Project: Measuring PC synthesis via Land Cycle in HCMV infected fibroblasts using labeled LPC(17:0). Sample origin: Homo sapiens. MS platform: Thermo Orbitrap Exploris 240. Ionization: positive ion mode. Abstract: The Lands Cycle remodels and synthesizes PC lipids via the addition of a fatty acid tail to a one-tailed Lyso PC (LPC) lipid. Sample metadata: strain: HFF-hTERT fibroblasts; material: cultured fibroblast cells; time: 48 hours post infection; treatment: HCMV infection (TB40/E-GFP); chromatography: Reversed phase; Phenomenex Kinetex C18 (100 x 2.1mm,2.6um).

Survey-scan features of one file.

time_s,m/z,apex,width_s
295,390.3133,9.5e4,7
295,300.2896,9.4e4,9
295,599.3389,7.1e4,12
296,255.2318,5.9e4,11
296,678.4332,5.1e4,4
297,427.3029,1.8e5,7
297,387.3105,8.9e4,7
297,724.4755,7.9e4,9
297,498.3791,5.1e4,12
298,287.2368,1.9e5,9
298,628.4991,1.4e5,7
298,406.3679,8.6e4,7
298,480.3447,7.7e4,12
299,305.2474,6.3e5,10
299,259.2419,6.1e5,8
299,904.6914,9.8e4,5
299,554.1757,9.2e4,7
299,288.9218,8.5e4,8
299,271.2056,5.4e5,8
299,674.4619,1.5e5,6
299,584.4730,1.3e5,10
299,327.2293,1.2e5,7
299,570.4573,1.0e5,11
299,371.1011,1.0e5,11
299,432.3683,9.9e4,10
299,654.4337,6.7e4,12
299,652.4451,5.8e4,10
299,571.5041,5.7e4,10
300,428.3733,9.7e4,7
300,614.4833,8.8e4,14
300,490.2280,7.2e4,49
301,676.4541,5.2e5,13
301,576.3032,1.0e5,7
301,496.4206,8.7e4,11
301,279.2487,7.2e4,11
301,401.3626,5.7e4,12
301,623.4523,5.6e4,3
302,532.3393,3.7e5,9
302,391.3207,1.9e5,8
302,694.4648,8.3e4,21
